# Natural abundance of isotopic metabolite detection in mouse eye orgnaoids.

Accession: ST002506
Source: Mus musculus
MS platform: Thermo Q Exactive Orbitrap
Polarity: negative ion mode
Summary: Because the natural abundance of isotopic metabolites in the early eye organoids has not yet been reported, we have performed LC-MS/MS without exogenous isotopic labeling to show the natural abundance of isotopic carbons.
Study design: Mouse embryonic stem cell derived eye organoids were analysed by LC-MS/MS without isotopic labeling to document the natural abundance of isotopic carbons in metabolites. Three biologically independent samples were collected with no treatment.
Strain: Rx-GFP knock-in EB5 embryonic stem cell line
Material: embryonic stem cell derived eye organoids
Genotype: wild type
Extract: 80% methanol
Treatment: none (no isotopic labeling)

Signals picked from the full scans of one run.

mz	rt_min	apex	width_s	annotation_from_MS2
87.0093	2.05	1.2e6	6
128.0353	2.05	8.2e5	8
91.0292	2.05	7.8e5	8
89.0248	2.08	1.2e8	10
141.0169	2.08	5.2e7	7
156.9908	2.08	7.9e6	8
116.9724	2.08	7.3e6	7
185.0762	2.08	4.1e6	7
112.0515	2.08	3.9e6	10
92.9287	2.08	3.7e6	7
135.9710	2.08	2.5e6	5
118.9694	2.08	2.4e6	7
94.9258	2.08	2.4e6	7
171.0275	2.08	2.1e6	7
167.0656	2.08	2.1e6	7
132.9464	2.08	1.0e6	7
108.9018	2.08	8.6e5	7
92.0350	2.14	1.2e7	12
89.0248	2.25	8.2e7	12
88.0409	2.28	2.9e6	10
65.0144	2.31	2.4e6	15
60.0170	2.31	2.0e6	7
92.0351	2.34	9.8e6	7
61.0179	2.37	1.4e6	36
201.0255	2.39	4.9e6	56
60.0170	2.39	1.8e6	12
60.0170	2.45	1.8e6	7
91.0510	2.45	7.9e5	10
88.0409	2.48	3.2e6	27
105.0380	2.48	2.4e6	10
92.0350	2.59	1.2e7	32
105.0381	2.59	2.4e6	15
90.0282	2.62	2.7e6	12
65.0144	2.62	1.9e6	35
353.1463	2.65	1.1e6	12
473.2826	2.68	1.0e7	12	C28H42O4P-
271.1735	2.71	2.2e6	10	C15H27O2S-
60.0170	2.71	2.0e6	7
279.1635	2.73	1.7e6	10
265.1477	2.73	1.2e6	10
339.2001	2.76	1.8e6	10
311.1686	2.79	5.0e6	10	C17H27O3S-
325.1843	2.79	4.4e6	10
114.0560	2.79	3.1e6	54
91.0510	2.79	7.9e5	77
89.0249	2.82	7.5e7	17
297.1530	2.82	2.2e6	10
321.1742	2.90	2.5e7	10	C15H29O5S-
250.1447	2.90	8.2e5	10
695.3161	2.93	2.1e7	10
60.0170	2.93	2.3e6	38
313.0785	2.96	7.3e6	13
617.0824	2.96	2.5e6	10
681.0792	2.96	2.5e6	8
596.3347	2.96	1.7e6	8
691.1028	2.96	1.7e6	10
314.0779	2.96	1.4e6	12
635.0928	2.96	1.3e6	8
755.0996	2.96	1.2e6	10
709.1128	2.96	1.0e6	10
165.0409	2.98	1.3e7	17
92.0350	2.98	8.6e6	7
117.9968	2.98	4.2e6	7	C3H4NO2S-
497.0763	2.98	3.6e6	8
423.0579	2.98	3.5e6	10
561.0726	2.98	2.2e6	8
305.1792	2.98	1.6e6	10
166.0405	2.98	1.2e6	17
91.0226	2.98	1.2e6	15
543.0594	2.98	1.2e6	8
205.1597	2.98	1.1e6	15
315.0750	2.98	8.8e5	13
580.3402	2.98	8.4e5	10
233.1546	3.04	1.7e7	8
242.1761	3.04	1.1e6	10
311.2955	3.07	1.6e6	10
221.1547	3.07	1.3e6	10
215.1288	3.07	1.2e6	12
211.1340	3.09	2.1e7	8	C12H19O3-
239.0596	3.09	1.2e7	21
92.0351	3.09	8.7e6	5
239.1288	3.09	4.6e6	10
434.2663	3.09	2.8e6	8
223.0283	3.09	2.3e6	23
374.2452	3.09	1.6e6	8
240.0584	3.09	1.4e6	21
61.0179	3.09	1.3e6	46
361.1875	3.09	1.1e6	8
131.0906	3.09	1.0e6	90
166.0816	3.09	9.6e5	78
359.0629	3.09	9.4e5	15
316.9361	3.09	8.5e5	8
303.2330	3.09	8.0e5	8
365.2676	3.09	7.8e5	8
283.2642	3.12	9.0e7	10
281.2486	3.12	1.7e7	10
279.2329	3.12	3.2e6	8
88.0409	3.12	3.2e6	28
269.2484	3.12	1.7e6	8
241.0565	3.12	1.2e6	20
